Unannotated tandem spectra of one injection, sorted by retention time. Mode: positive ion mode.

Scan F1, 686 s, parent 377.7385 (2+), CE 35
mass=89.0601;height=3
mass=136.9318;height=26
mass=154.9424;height=20
mass=172.9529;height=8
mass=179.9739;height=5
mass=192.9582;height=14
mass=195.1234;height=3
mass=197.9847;height=7
mass=210.9688;height=22
mass=228.9794;height=6
mass=321.2115;height=11
mass=322.2150;height=3
mass=339.2221;height=7
mass=401.1778;height=6
mass=429.1735;height=8
mass=447.1834;height=10
mass=457.2046;height=56
mass=458.2084;height=13
mass=475.2155;height=100
mass=476.2187;height=21
mass=489.2310;height=7
mass=711.4344;height=4

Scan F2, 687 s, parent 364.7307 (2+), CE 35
mass=136.9317;height=60
mass=154.9423;height=48
mass=172.9529;height=20
mass=174.9475;height=4
mass=179.9740;height=4
mass=192.9581;height=27
mass=210.9687;height=38
mass=228.9795;height=16
mass=293.1799;height=12
mass=311.1907;height=8
mass=313.2063;height=5
mass=375.1622;height=9
mass=393.1727;height=5
mass=429.1729;height=10
mass=431.1892;height=36
mass=432.1925;height=9
mass=447.1832;height=17
mass=448.1870;height=7
mass=449.1995;height=100
mass=450.2020;height=21
mass=685.4150;height=41
mass=686.4173;height=18

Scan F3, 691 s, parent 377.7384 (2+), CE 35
mass=136.9317;height=25
mass=154.9423;height=22
mass=172.9530;height=8
mass=179.9740;height=5
mass=192.9581;height=14
mass=197.9847;height=7
mass=210.9687;height=23
mass=228.9792;height=7
mass=321.2115;height=12
mass=322.2149;height=2
mass=339.2222;height=5
mass=401.1778;height=5
mass=429.1737;height=8
mass=447.1837;height=8
mass=457.2046;height=55
mass=458.2079;height=13
mass=475.2153;height=100
mass=476.2187;height=21
mass=489.2306;height=7
mass=490.2347;height=2
mass=711.4300;height=5
mass=712.4347;height=2

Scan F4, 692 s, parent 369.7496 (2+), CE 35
mass=57.0703;height=52
mass=71.0857;height=33
mass=85.1016;height=25
mass=95.0861;height=26
mass=138.9648;height=20
mass=156.9752;height=79
mass=182.0072;height=100
mass=194.9913;height=44
mass=200.0178;height=50
mass=213.0019;height=30
mass=220.0228;height=42
mass=238.0332;height=55
mass=295.2127;height=33
mass=306.2798;height=21
mass=323.2449;height=24
mass=375.1802;height=21
mass=431.2058;height=78
mass=459.2373;height=65
mass=460.2411;height=24
mass=575.5060;height=30
mass=695.4542;height=86
mass=696.4539;height=56

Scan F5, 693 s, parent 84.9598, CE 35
mass=56.9651;height=100
mass=63.0312;height=91
mass=74.8996;height=84

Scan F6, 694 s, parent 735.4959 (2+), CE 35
mass=67.0546;height=7
mass=69.0703;height=9
mass=81.0703;height=13
mass=83.0859;height=8
mass=95.0861;height=14
mass=109.1017;height=7
mass=121.1016;height=7
mass=135.1173;height=7
mass=290.9351;height=11
mass=429.1735;height=6
mass=447.1834;height=9
mass=457.2045;height=26
mass=475.2151;height=40
mass=476.2188;height=7
mass=527.1504;height=6
mass=555.1826;height=9
mass=570.1926;height=11
mass=575.5059;height=100
mass=576.5093;height=22
mass=598.2245;height=18
mass=735.5002;height=10
mass=895.4924;height=10

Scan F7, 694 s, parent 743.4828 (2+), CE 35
mass=67.0546;height=3
mass=69.0703;height=2
mass=71.0860;height=2
mass=81.0703;height=5
mass=83.0860;height=3
mass=95.0861;height=5
mass=97.1017;height=2
mass=109.1018;height=3
mass=121.1016;height=2
mass=176.9931;height=3
mass=195.0037;height=100
mass=549.4897;height=14
mass=571.4725;height=7
mass=575.5060;height=13
mass=576.5094;height=4
mass=743.4865;height=56

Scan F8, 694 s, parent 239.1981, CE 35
mass=57.0702;height=12
mass=81.0750;height=9
mass=122.0673;height=9
mass=126.8844;height=10
mass=135.1174;height=11
mass=182.8796;height=11
mass=236.2280;height=10
mass=239.1990;height=100

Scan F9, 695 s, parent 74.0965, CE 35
mass=52.2703;height=4
mass=52.9480;height=5
mass=55.0545;height=6
mass=57.2304;height=4
mass=61.5634;height=4
mass=62.2349;height=4
mass=63.8159;height=4
mass=65.1512;height=4
mass=74.0969;height=100

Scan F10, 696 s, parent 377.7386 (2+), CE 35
mass=136.9317;height=28
mass=154.9423;height=19
mass=172.9529;height=9
mass=179.9741;height=4
mass=192.9581;height=15
mass=197.9847;height=6
mass=210.9687;height=24
mass=228.9792;height=7
mass=293.1802;height=2
mass=319.1960;height=2
mass=321.2115;height=13
mass=322.2153;height=2
mass=339.2220;height=5
mass=401.1778;height=6
mass=429.1735;height=7
mass=447.1834;height=8
mass=457.2045;height=56
mass=458.2079;height=13
mass=475.2153;height=100
mass=476.2186;height=22
mass=489.2311;height=9
mass=711.4290;height=3

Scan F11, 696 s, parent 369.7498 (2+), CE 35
mass=57.0703;height=68
mass=71.0858;height=54
mass=81.0702;height=27
mass=85.1015;height=28
mass=121.1014;height=22
mass=138.9648;height=30
mass=156.9751;height=65
mass=173.5295;height=22
mass=173.5488;height=58
mass=173.5564;height=23
mass=182.0068;height=100
mass=194.9910;height=25
mass=200.0172;height=41
mass=220.0222;height=29
mass=238.0334;height=39
mass=295.2125;height=33
mass=306.2806;height=39
mass=323.2444;height=31
mass=431.2068;height=53
mass=459.2356;height=67
mass=695.4526;height=97
mass=696.4545;height=45

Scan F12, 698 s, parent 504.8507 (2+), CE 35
mass=94.5994;height=2
mass=136.9315;height=7
mass=154.9423;height=5
mass=192.9582;height=10
mass=197.9847;height=6
mass=210.9685;height=10
mass=304.2776;height=3
mass=311.1889;height=2
mass=321.2111;height=7
mass=339.2218;height=3
mass=377.7400;height=68
mass=378.2418;height=23
mass=401.1779;height=5
mass=429.1731;height=7
mass=447.1832;height=7
mass=457.2047;height=51
mass=458.2080;height=9
mass=475.2154;height=100
mass=476.2177;height=13
mass=489.2309;height=5
mass=711.4298;height=25
mass=712.4341;height=6

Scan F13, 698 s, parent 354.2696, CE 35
mass=58.0656;height=1
mass=354.2714;height=100

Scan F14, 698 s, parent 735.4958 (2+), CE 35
mass=67.0546;height=14
mass=69.0703;height=14
mass=81.0701;height=17
mass=83.0858;height=17
mass=95.0858;height=20
mass=97.1015;height=13
mass=295.1954;height=27
mass=309.2801;height=19
mass=313.2062;height=44
mass=369.2331;height=13
mass=387.2433;height=16
mass=405.2080;height=12
mass=457.2038;height=21
mass=475.2158;height=41
mass=563.5054;height=65
mass=575.5064;height=100
mass=576.5111;height=28
mass=594.5189;height=14
mass=598.2219;height=20
mass=625.4751;height=11
mass=699.5096;height=17
mass=735.4910;height=20

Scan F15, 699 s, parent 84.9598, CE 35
mass=60.0255;height=73
mass=76.0491;height=74
mass=79.9289;height=100

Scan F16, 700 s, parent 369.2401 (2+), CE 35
mass=50.1991;height=21
mass=51.0256;height=23
mass=52.0545;height=26
mass=62.1852;height=21
mass=71.5572;height=24
mass=73.3324;height=20
mass=78.6615;height=21
mass=80.7324;height=22
mass=98.1387;height=19
mass=106.8474;height=23
mass=156.8591;height=22
mass=156.9754;height=25
mass=173.5343;height=79
mass=182.0074;height=29
mass=185.7103;height=22
mass=215.0041;height=19
mass=306.2804;height=42
mass=369.2422;height=100
mass=459.2367;height=27
mass=695.4541;height=50

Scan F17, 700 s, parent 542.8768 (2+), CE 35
mass=136.9318;height=7
mass=154.9424;height=7
mass=179.9742;height=7
mass=192.9583;height=9
mass=197.9846;height=7
mass=210.9686;height=12
mass=321.2116;height=7
mass=377.7400;height=21
mass=378.2418;height=9
mass=429.1731;height=10
mass=447.1840;height=11
mass=457.2045;height=57
mass=458.2080;height=9
mass=475.2153;height=100
mass=476.2187;height=15
mass=489.2312;height=7
mass=510.2526;height=19
mass=542.8792;height=20
mass=575.5058;height=12
mass=711.4304;height=21
mass=712.4352;height=6
mass=787.4835;height=15

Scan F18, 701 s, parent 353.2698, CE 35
mass=353.2679;height=100

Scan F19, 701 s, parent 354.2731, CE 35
mass=353.2677;height=7
mass=354.2712;height=100

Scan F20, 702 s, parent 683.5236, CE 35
mass=353.2680;height=100

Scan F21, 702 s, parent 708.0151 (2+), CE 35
mass=136.9317;height=4
mass=179.9740;height=4
mass=192.9581;height=4
mass=197.9847;height=4
mass=210.9688;height=5
mass=321.2115;height=4
mass=377.7400;height=12
mass=401.1784;height=4
mass=429.1733;height=8
mass=447.1838;height=8
mass=457.2045;height=49
mass=458.2079;height=6
mass=475.2153;height=80
mass=476.2185;height=10
mass=489.2309;height=5
mass=510.2524;height=15
mass=542.8792;height=100
mass=543.3809;height=44
mass=575.5059;height=11
mass=711.4300;height=11
mass=759.4523;height=4
mass=787.4832;height=10

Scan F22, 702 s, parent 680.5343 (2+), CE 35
mass=71.0860;height=2
mass=112.0287;height=7
mass=131.0022;height=4
mass=223.0498;height=6
mass=231.1440;height=14
mass=295.1957;height=5
mass=313.2064;height=7
mass=313.2750;height=2
mass=350.2594;height=100
mass=350.7611;height=27
mass=387.2436;height=8
mass=515.3987;height=14
mass=515.9003;height=6

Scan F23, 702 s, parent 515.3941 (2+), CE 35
mass=71.0860;height=4
mass=85.1017;height=3
mass=95.0861;height=3
mass=112.0287;height=11
mass=131.0022;height=6
mass=149.0128;height=2
mass=223.0498;height=7
mass=231.1440;height=18
mass=231.6456;height=3
mass=295.1957;height=7
mass=313.2064;height=11
mass=313.2751;height=3
mass=350.2595;height=100
mass=350.7611;height=31
mass=387.2436;height=10

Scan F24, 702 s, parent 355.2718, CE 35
mass=58.0655;height=3
mass=95.0861;height=1
mass=140.1437;height=1
mass=170.9706;height=1
mass=355.2737;height=100

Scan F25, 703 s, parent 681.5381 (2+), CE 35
mass=71.0860;height=5
mass=85.1017;height=3
mass=95.0860;height=4
mass=112.0287;height=12
mass=131.0022;height=6
mass=223.0499;height=9
mass=231.1440;height=18
mass=231.6455;height=9
mass=295.1956;height=8
mass=296.1984;height=2
mass=313.2065;height=10
mass=313.2748;height=3
mass=314.2097;height=5
mass=350.2593;height=98
mass=350.7610;height=100
mass=351.2625;height=33
mass=351.7629;height=4
mass=387.2438;height=11
mass=388.2470;height=4
mass=515.3987;height=6
mass=515.9001;height=13
mass=516.4019;height=8

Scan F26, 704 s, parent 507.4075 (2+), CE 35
mass=57.0703;height=5
mass=71.0860;height=8
mass=81.0704;height=5
mass=83.0859;height=3
mass=85.1018;height=6
mass=95.0861;height=6
mass=104.0400;height=5
mass=109.1016;height=3
mass=123.1172;height=3
mass=133.0349;height=2
mass=159.0510;height=3
mass=207.0721;height=13
mass=223.1549;height=12
mass=223.6563;height=3
mass=313.2750;height=8
mass=315.2392;height=5
mass=333.2495;height=4
mass=342.2705;height=100
mass=342.7719;height=40
mass=371.2657;height=64
mass=372.2683;height=15
mass=427.2913;height=3

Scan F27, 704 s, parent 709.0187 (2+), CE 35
mass=136.9318;height=8
mass=192.9581;height=8
mass=377.7405;height=13
mass=378.2420;height=9
mass=447.1844;height=9
mass=457.2043;height=51
mass=458.2077;height=24
mass=475.2154;height=100
mass=476.2186;height=44
mass=477.2207;height=8
mass=510.2517;height=17
mass=511.2558;height=8
mass=542.8792;height=41
mass=543.3811;height=98
mass=543.8826;height=66
mass=544.3838;height=11
mass=575.5063;height=9
mass=576.5084;height=8
mass=711.4291;height=12
mass=712.4337;height=9
mass=787.4818;height=8
mass=788.4867;height=9

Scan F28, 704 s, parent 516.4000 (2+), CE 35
mass=57.0703;height=5
mass=71.0860;height=7
mass=85.1017;height=4
mass=95.0860;height=5
mass=112.0287;height=13
mass=131.0021;height=9
mass=143.0168;height=7
mass=149.0126;height=4
mass=223.0497;height=12
mass=231.1439;height=21
mass=231.6458;height=12
mass=295.1959;height=11
mass=296.1992;height=5
mass=313.2064;height=15
mass=313.2748;height=4
mass=314.2098;height=5
mass=350.2593;height=84
mass=350.7609;height=100
mass=351.2624;height=47
mass=351.7638;height=6
mass=387.2436;height=12
mass=388.2467;height=7

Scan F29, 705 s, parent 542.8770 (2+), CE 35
mass=136.9317;height=9
mass=154.9423;height=6
mass=179.9743;height=6
mass=192.9581;height=9
mass=197.9845;height=7
mass=210.9689;height=11
mass=321.2111;height=8
mass=377.7401;height=22
mass=378.2412;height=7
mass=429.1735;height=9
mass=447.1840;height=11
mass=457.2046;height=58
mass=458.2076;height=8
mass=475.2154;height=100
mass=476.2188;height=15
mass=489.2303;height=6
mass=510.2529;height=20
mass=542.8796;height=20
mass=575.5053;height=13
mass=711.4297;height=23
mass=712.4329;height=6
mass=787.4832;height=15

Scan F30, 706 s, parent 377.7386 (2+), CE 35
mass=136.9317;height=27
mass=154.9424;height=22
mass=172.9530;height=9
mass=179.9740;height=5
mass=192.9581;height=14
mass=197.9848;height=7
mass=210.9688;height=23
mass=228.9794;height=7
mass=293.1801;height=2
mass=321.2117;height=13
mass=322.2143;height=2
mass=339.2222;height=6
mass=401.1786;height=6
mass=429.1738;height=6
mass=447.1844;height=8
mass=457.2047;height=57
mass=458.2081;height=13
mass=475.2155;height=100
mass=476.2188;height=24
mass=489.2310;height=8
mass=575.5060;height=2
mass=711.4305;height=4

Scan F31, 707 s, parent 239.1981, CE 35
mass=51.0253;height=7
mass=57.0702;height=21
mass=67.0545;height=15
mass=81.0701;height=10
mass=161.9069;height=8
mass=205.9710;height=8
mass=239.1993;height=100

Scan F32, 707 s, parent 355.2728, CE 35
mass=56.8965;height=9
mass=58.0654;height=34
mass=67.0545;height=15
mass=76.9591;height=11
mass=297.0239;height=11
mass=307.7074;height=11
mass=317.1460;height=11
mass=355.2733;height=100

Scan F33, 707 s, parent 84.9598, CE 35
mass=54.4998;height=87
mass=54.7895;height=86
mass=56.5520;height=100
mass=56.8661;height=91
mass=56.9651;height=98

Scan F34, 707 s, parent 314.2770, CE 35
mass=57.0702;height=87
mass=58.9543;height=33
mass=69.0704;height=35
mass=71.0859;height=39
mass=92.9271;height=41
mass=134.8379;height=32
mass=242.7436;height=37
mass=271.7168;height=34
mass=275.9893;height=37
mass=314.2792;height=100

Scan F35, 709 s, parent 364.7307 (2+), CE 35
mass=136.9318;height=55
mass=151.0970;height=12
mass=154.9424;height=45
mass=172.9529;height=20
mass=173.5330;height=5
mass=192.9582;height=25
mass=210.9688;height=37
mass=228.9794;height=14
mass=293.1799;height=6
mass=311.1905;height=8
mass=313.2054;height=4
mass=375.1628;height=6
mass=429.1736;height=11
mass=431.1890;height=31
mass=432.1921;height=5
mass=447.1836;height=19
mass=448.1873;height=6
mass=449.1993;height=100
mass=450.2030;height=23
mass=463.2150;height=6
mass=685.4152;height=38
mass=686.4164;height=15

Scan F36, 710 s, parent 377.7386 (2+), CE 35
mass=136.9317;height=27
mass=154.9423;height=19
mass=161.9633;height=2
mass=172.9530;height=8
mass=179.9741;height=4
mass=192.9581;height=14
mass=197.9847;height=7
mass=210.9688;height=23
mass=228.9794;height=7
mass=321.2115;height=12
mass=322.2146;height=2
mass=339.2223;height=6
mass=401.1781;height=6
mass=429.1737;height=6
mass=447.1837;height=7
mass=457.2046;height=58
mass=458.2081;height=12
mass=475.2154;height=100
mass=476.2188;height=21
mass=489.2313;height=8
mass=490.2343;height=2
mass=711.4301;height=4

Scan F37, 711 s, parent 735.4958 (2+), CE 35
mass=67.0545;height=10
mass=69.0704;height=11
mass=81.0704;height=13
mass=83.0857;height=8
mass=95.0862;height=17
mass=97.1014;height=10
mass=109.1015;height=9
mass=121.1015;height=10
mass=135.1173;height=7
mass=290.9361;height=12
mass=447.1854;height=11
mass=457.2039;height=23
mass=475.2153;height=47
mass=527.1506;height=7
mass=555.1812;height=8
mass=563.5056;height=21
mass=570.1927;height=9
mass=575.5061;height=100
mass=576.5089;height=24
mass=598.2247;height=15
mass=735.4940;height=16
mass=895.4935;height=9

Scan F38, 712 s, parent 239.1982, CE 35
mass=70.9816;height=6
mass=81.0703;height=7
mass=193.0566;height=6
mass=216.9853;height=6
mass=239.1992;height=100

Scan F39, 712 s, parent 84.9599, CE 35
mass=56.9650;height=100
mass=68.1673;height=52

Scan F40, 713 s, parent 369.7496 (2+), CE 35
mass=57.0702;height=61
mass=71.0858;height=32
mass=81.0701;height=30
mass=83.0858;height=39
mass=85.1016;height=36
mass=95.0859;height=46
mass=156.9751;height=89
mass=182.0070;height=100
mass=194.9908;height=36
mass=200.0171;height=40
mass=213.0015;height=30
mass=220.0229;height=54
mass=238.0334;height=65
mass=260.4045;height=27
mass=295.2119;height=36
mass=341.6650;height=28
mass=366.0602;height=28
mass=431.2057;height=82
mass=459.2366;height=69
mass=575.5077;height=37
mass=695.4505;height=94
mass=696.4568;height=62

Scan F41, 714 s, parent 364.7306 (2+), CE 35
mass=136.9318;height=49
mass=154.9424;height=43
mass=172.9530;height=15
mass=173.5522;height=4
mass=192.9580;height=20
mass=203.0536;height=5
mass=210.9686;height=38
mass=228.9797;height=13
mass=293.1799;height=7
mass=311.1910;height=5
mass=375.1620;height=7
mass=393.1740;height=6
mass=429.1726;height=11
mass=431.1892;height=28
mass=432.1913;height=8
mass=447.1850;height=17
mass=448.1877;height=6
mass=449.1995;height=100
mass=450.2022;height=16
mass=463.2159;height=5
mass=685.4150;height=33
mass=686.4197;height=11

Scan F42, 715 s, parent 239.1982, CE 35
mass=53.3233;height=7
mass=73.7053;height=6
mass=74.6222;height=7
mass=78.6766;height=7
mass=79.5143;height=6
mass=84.7488;height=8
mass=84.9600;height=10
mass=115.2842;height=7
mass=239.1992;height=100

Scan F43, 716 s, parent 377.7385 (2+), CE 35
mass=136.9317;height=27
mass=154.9423;height=19
mass=172.9529;height=8
mass=179.9740;height=4
mass=192.9581;height=13
mass=197.9846;height=7
mass=210.9687;height=23
mass=228.9795;height=7
mass=293.1800;height=2
mass=321.2115;height=11
mass=339.2221;height=6
mass=373.1474;height=2
mass=401.1783;height=7
mass=429.1732;height=8
mass=447.1838;height=8
mass=448.1875;height=2
mass=457.2046;height=57
mass=458.2078;height=14
mass=475.2153;height=100
mass=476.2187;height=23
mass=489.2314;height=7
mass=711.4317;height=5

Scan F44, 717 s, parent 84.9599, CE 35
mass=50.2042;height=44
mass=53.2603;height=43
mass=54.6699;height=42
mass=56.2461;height=50
mass=56.9651;height=100
mass=61.3676;height=43
mass=64.0778;height=46
mass=74.7142;height=39

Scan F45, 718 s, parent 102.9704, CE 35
mass=56.9457;height=82
mass=74.0605;height=100
mass=77.0911;height=73

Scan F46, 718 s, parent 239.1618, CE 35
mass=64.0222;height=14
mass=84.9600;height=18
mass=158.9870;height=16
mass=239.1624;height=100

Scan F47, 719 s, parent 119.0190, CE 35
mass=54.0858;height=60
mass=67.1529;height=68
mass=72.0810;height=100
mass=72.4863;height=71
mass=72.8218;height=64
mass=73.4465;height=61
mass=80.8627;height=64
mass=83.3456;height=75
mass=87.0807;height=73
mass=91.0544;height=68

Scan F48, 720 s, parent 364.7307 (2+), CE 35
mass=62.3958;height=7
mass=136.9317;height=61
mass=154.9422;height=41
mass=172.9529;height=23
mass=192.9577;height=24
mass=210.9691;height=36
mass=228.9795;height=16
mass=256.9195;height=7
mass=293.1801;height=7
mass=345.3221;height=7
mass=370.1444;height=7
mass=429.1732;height=11
mass=431.1893;height=32
mass=443.6718;height=7
mass=447.1837;height=17
mass=449.1993;height=100
mass=450.2017;height=14
mass=463.2172;height=10
mass=506.0741;height=7
mass=614.7139;height=7
mass=685.4133;height=41
mass=686.4182;height=21

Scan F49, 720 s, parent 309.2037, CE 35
mass=59.0034;height=6
mass=174.9250;height=5
mass=187.8722;height=5
mass=260.7742;height=6
mass=309.2048;height=100

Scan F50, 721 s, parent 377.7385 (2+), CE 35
mass=136.9317;height=28
mass=154.9423;height=26
mass=172.9526;height=8
mass=179.9740;height=4
mass=192.9578;height=14
mass=197.9845;height=6
mass=210.9687;height=23
mass=228.9794;height=6
mass=293.1795;height=3
mass=319.1953;height=4
mass=321.2118;height=14
mass=322.2144;height=3
mass=339.2220;height=6
mass=401.1789;height=5
mass=429.1724;height=7
mass=447.1837;height=7
mass=457.2045;height=62
mass=458.2076;height=14
mass=475.2153;height=100
mass=476.2184;height=23
mass=489.2303;height=6
mass=711.4308;height=4

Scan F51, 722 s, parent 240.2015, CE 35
mass=72.9501;height=48
mass=74.0145;height=43
mass=84.9599;height=50
mass=100.0618;height=39
mass=240.2026;height=100

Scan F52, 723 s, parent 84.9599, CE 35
mass=53.2597;height=36
mass=56.9650;height=100
mass=64.1121;height=32

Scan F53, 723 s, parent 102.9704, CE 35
mass=56.0498;height=86
mass=58.9466;height=95
mass=59.0133;height=78
mass=60.9428;height=100
mass=92.0346;height=100

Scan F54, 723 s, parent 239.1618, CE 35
mass=57.0702;height=13
mass=81.9468;height=13
mass=84.9601;height=20
mass=85.0563;height=11
mass=125.9996;height=11
mass=144.0432;height=11
mass=150.1280;height=10
mass=152.9376;height=14
mass=178.1199;height=12
mass=190.0457;height=10
mass=190.7805;height=11
mass=191.8118;height=11
mass=196.2247;height=11
mass=203.2411;height=12
mass=239.1627;height=100

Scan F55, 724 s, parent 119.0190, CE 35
mass=50.1832;height=82
mass=52.3758;height=96
mass=52.4075;height=92
mass=54.3942;height=78
mass=54.4572;height=100
mass=57.2349;height=91
mass=61.1273;height=86
mass=78.5314;height=81
mass=82.6535;height=82
mass=87.6279;height=82
mass=93.0365;height=79
mass=104.3090;height=88

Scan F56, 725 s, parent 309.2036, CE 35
mass=59.1917;height=8
mass=61.3473;height=6
mass=84.4346;height=6
mass=84.9600;height=9
mass=87.6818;height=6
mass=247.0544;height=6
mass=309.2048;height=100

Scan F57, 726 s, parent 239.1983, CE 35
mass=84.9600;height=12
mass=124.9986;height=5
mass=183.0968;height=5
mass=239.1990;height=100

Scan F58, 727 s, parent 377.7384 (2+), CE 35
mass=51.6746;height=9
mass=53.8968;height=8
mass=61.3329;height=8
mass=61.3630;height=8
mass=72.6117;height=8
mass=80.7505;height=9
mass=87.8619;height=9
mass=134.1318;height=9
mass=136.9316;height=31
mass=154.9423;height=12
mass=192.9583;height=10
mass=210.9686;height=14
mass=226.5947;height=8
mass=259.0949;height=10
mass=272.6183;height=10
mass=288.1917;height=9
mass=321.2108;height=11
mass=457.2045;height=47
mass=458.2073;height=19
mass=475.2155;height=100
mass=476.2185;height=26
mass=639.6028;height=8

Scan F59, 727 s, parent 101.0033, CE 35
mass=50.9686;height=16
mass=55.0546;height=100
mass=59.0495;height=92
mass=69.0703;height=19

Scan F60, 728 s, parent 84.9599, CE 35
mass=54.0540;height=47
mass=56.9651;height=100
mass=64.7025;height=43

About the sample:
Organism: Vibrio cholerae
Acquired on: Thermo Fusion Orbitrap
Study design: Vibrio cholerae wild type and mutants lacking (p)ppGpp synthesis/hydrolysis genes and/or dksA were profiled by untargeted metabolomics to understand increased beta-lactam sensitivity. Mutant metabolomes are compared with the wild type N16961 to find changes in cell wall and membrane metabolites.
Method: rp pos
Material: bacterial cells
Strain: N16961 background
Study: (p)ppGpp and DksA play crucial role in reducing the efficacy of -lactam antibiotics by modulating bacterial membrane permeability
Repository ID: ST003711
